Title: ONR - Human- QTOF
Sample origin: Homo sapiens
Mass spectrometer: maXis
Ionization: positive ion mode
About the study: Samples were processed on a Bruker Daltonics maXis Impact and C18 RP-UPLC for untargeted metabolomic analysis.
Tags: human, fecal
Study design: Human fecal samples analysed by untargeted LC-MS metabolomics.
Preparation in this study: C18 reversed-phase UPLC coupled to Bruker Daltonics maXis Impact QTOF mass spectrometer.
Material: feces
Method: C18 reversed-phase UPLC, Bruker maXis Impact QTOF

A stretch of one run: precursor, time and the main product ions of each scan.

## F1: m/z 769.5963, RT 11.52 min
Intense, 30-100%: 769.5959

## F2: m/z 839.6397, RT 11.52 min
Intense, 30-100%: 839.6389
Faint, 0-10%: 227.2052, 836.0933, 836.5955

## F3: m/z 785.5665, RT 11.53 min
Intense, 30-100%: 785.5654
Faint, 0-10%: 227.2027, 283.2648, 782.5980, 783.5552, 783.6165

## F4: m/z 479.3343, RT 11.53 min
Intense, 30-100%: 479.3330
Moderate, 10-30%: 98.9861, 124.9394, 311.1423
Faint, 0-10%: 142.9524, 312.1549

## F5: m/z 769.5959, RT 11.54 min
Intense, 30-100%: 769.5963

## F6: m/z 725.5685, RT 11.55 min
Intense, 30-100%: 725.5687

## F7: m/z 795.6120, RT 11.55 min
Intense, 30-100%: 795.6118

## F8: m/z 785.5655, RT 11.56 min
Intense, 30-100%: 785.5652
Faint, 0-10%: 173.1569, 227.2045, 309.2854, 781.6029, 782.5941, 783.5985

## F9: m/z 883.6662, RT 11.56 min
Intense, 30-100%: 880.6274, 881.1299, 881.6308, 883.6669
Moderate, 10-30%: 882.1322

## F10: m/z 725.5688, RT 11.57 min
Intense, 30-100%: 725.5686

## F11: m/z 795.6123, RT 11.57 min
Intense, 30-100%: 795.6118

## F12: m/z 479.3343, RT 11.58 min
Intense, 30-100%: 479.3346
Moderate, 10-30%: 98.9857, 124.9397, 311.1421
Faint, 0-10%: 116.9980, 312.1436, 329.1554, 477.2942, 477.4202

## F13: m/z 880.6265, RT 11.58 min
Intense, 30-100%: 880.6263
Faint, 0-10%: 131.1107, 164.1146, 193.1310, 227.2050, 652.4571, 814.6023, 877.5918, 878.5970, 878.9076, 879.0946

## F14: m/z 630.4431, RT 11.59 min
Intense, 30-100%: 630.4429
Faint, 0-10%: 227.2050, 255.2360, 311.3020, 371.2574, 479.3337, 562.5350, 563.5279, 627.4213, 627.5007

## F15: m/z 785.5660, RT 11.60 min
Intense, 30-100%: 785.5657
Faint, 0-10%: 115.1134, 227.2047, 309.2856, 782.5959

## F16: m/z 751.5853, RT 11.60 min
Intense, 30-100%: 751.5854
Faint, 0-10%: 748.5465, 749.5577

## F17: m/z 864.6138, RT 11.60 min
Intense, 30-100%: 864.6141
Faint, 0-10%: 131.1114, 157.1250, 177.1227, 785.5568, 786.0712, 860.6014, 861.0923, 861.6102, 861.6592, 862.5995, 862.6917

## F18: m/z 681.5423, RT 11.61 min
Intense, 30-100%: 681.5418

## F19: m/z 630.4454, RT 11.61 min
Intense, 30-100%: 630.4432
Faint, 0-10%: 227.2045, 255.2329, 283.2716, 357.2960, 479.3336, 562.5306, 563.5333, 627.4979, 628.5112, 628.7581

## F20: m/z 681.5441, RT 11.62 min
Intense, 30-100%: 681.5436

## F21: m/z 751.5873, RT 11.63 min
Intense, 30-100%: 751.5868

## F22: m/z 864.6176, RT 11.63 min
Intense, 30-100%: 864.6158
Faint, 0-10%: 157.1288, 189.1542, 429.2987, 785.5681, 861.6040, 861.6691, 862.5781, 862.6422, 863.0801

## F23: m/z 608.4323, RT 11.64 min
Intense, 30-100%: 608.4318
Moderate, 10-30%: 605.5024
Faint, 0-10%: 95.0910, 227.2063, 545.4605, 546.4723, 605.4356, 606.4372, 606.4932

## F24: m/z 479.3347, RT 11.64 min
Intense, 30-100%: 98.9865, 479.3350
Moderate, 10-30%: 124.9392, 311.1436
Faint, 0-10%: 116.9988, 142.9510, 251.0940, 312.1486, 477.3024, 477.4345

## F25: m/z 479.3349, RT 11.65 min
Intense, 30-100%: 479.3347
Moderate, 10-30%: 98.9861, 124.9406, 311.1443
Faint, 0-10%: 116.9959, 142.9515, 312.1463, 476.3527, 476.4039, 477.4137

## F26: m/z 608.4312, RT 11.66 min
Intense, 30-100%: 608.4316
Moderate, 10-30%: 605.4950
Faint, 0-10%: 81.0723, 264.2783, 479.3322, 485.4488, 486.4424, 545.4692, 546.4693, 606.4337, 606.4968

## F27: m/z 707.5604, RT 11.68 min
Intense, 30-100%: 707.5602
Faint, 0-10%: 704.5152

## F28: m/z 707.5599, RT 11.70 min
Intense, 30-100%: 707.5596

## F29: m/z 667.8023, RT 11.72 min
Intense, 30-100%: 665.5485, 667.8024
Faint, 0-10%: 664.4554, 664.5345, 665.4630

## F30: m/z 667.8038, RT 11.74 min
Intense, 30-100%: 665.5485, 667.8026
Moderate, 10-30%: 664.5342
Faint, 0-10%: 664.4445, 665.4623, 665.9711

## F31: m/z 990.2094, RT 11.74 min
Intense, 30-100%: 990.2084
Faint, 0-10%: 244.1699, 986.6296, 988.0967, 988.6888

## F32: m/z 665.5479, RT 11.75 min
Intense, 30-100%: 663.5326
Moderate, 10-30%: 665.5430
Faint, 0-10%: 663.4471

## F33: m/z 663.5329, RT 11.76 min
Intense, 30-100%: 663.5324
Faint, 0-10%: 117.0920, 660.4913, 661.4868

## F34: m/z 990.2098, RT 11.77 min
Intense, 30-100%: 990.2083
Faint, 0-10%: 117.0934, 175.1387, 909.6500, 910.1671, 986.1406, 986.6271, 987.1436, 987.6549, 987.7128, 988.1671, 988.6703

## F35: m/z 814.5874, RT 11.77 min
Intense, 30-100%: 814.5889
Moderate, 10-30%: 811.6099, 812.6123
Faint, 0-10%: 115.1115, 185.1378, 757.5599, 812.0531, 812.8815, 813.0756

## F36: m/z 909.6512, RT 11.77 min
Intense, 30-100%: 909.6515
Faint, 0-10%: 193.1361, 901.6735, 906.6364, 907.6127, 907.6783, 908.1237

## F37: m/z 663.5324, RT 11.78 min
Intense, 30-100%: 663.5328
Faint, 0-10%: 660.4909

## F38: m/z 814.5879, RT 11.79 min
Intense, 30-100%: 814.5885
Moderate, 10-30%: 811.6100
Faint, 0-10%: 115.1112, 173.1581, 282.2860, 501.3139, 502.3239, 529.3434, 530.3549, 557.3934, 812.6086, 813.0830

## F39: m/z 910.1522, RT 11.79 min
Intense, 30-100%: 910.1538
Faint, 0-10%: 131.1078, 908.2379, 908.6420

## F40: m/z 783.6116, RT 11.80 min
Intense, 30-100%: 783.6154
Faint, 0-10%: 779.5720, 779.6198, 780.4650, 780.5414, 780.6220, 781.0460, 781.5705, 782.0486

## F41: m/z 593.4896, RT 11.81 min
Intense, 30-100%: 593.4893
Faint, 0-10%: 527.4231, 590.4514, 591.3849

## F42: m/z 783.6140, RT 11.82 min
Intense, 30-100%: 783.6149
Moderate, 10-30%: 780.6218
Faint, 0-10%: 779.5427, 779.6233, 779.8903, 780.2115, 780.5339, 781.0596, 781.5807, 782.0580

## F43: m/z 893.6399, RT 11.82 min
Intense, 30-100%: 893.6367
Faint, 0-10%: 81.0329, 131.1060, 157.1239, 189.1542, 815.5961, 890.6151, 891.0970, 891.6304, 892.0959

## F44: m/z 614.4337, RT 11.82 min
Intense, 30-100%: 614.4324
Faint, 0-10%: 73.0662, 255.2408, 283.2698, 309.2859, 479.3337, 612.4409

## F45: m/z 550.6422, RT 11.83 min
Intense, 30-100%: 550.6411
Moderate, 10-30%: 264.2762
Faint, 0-10%: 252.2725, 265.2744, 266.2891, 268.2746, 278.2875, 282.2885, 298.3588, 403.2101, 479.3403, 480.3352, 547.3602, 548.3612

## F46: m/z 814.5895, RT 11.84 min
Intense, 30-100%: 814.5894
Faint, 0-10%: 173.1576, 811.6119, 812.6138

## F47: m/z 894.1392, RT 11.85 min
Intense, 30-100%: 894.1392
Faint, 0-10%: 131.1083, 157.1265, 189.1532, 814.5886, 815.1014, 890.6085, 890.7391, 891.1241, 891.5692, 891.6097, 892.5890

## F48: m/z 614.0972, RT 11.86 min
Intense, 30-100%: 614.0953
Faint, 0-10%: 170.9952, 309.2602, 337.1790, 480.3291, 611.4322, 612.4368

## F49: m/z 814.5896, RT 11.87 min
Intense, 30-100%: 814.5892
Faint, 0-10%: 173.1573, 811.6103, 812.6179

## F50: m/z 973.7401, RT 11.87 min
Intense, 30-100%: 973.7392
Faint, 0-10%: 283.2693, 970.6584

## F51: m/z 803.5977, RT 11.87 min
Intense, 30-100%: 115.1136, 173.1566
Moderate, 10-30%: 117.0924, 174.1615, 185.1376, 231.2017, 369.2716, 429.2877, 445.3257, 485.3555, 487.3337, 601.4375, 659.4881, 800.0629, 800.5660, 801.5897, 803.6074
Faint, 0-10%: 81.0315, 101.1009, 214.1569, 232.2014, 233.1809, 255.1652, 289.2421, 371.2478, 427.3149, 561.4197, 675.4802
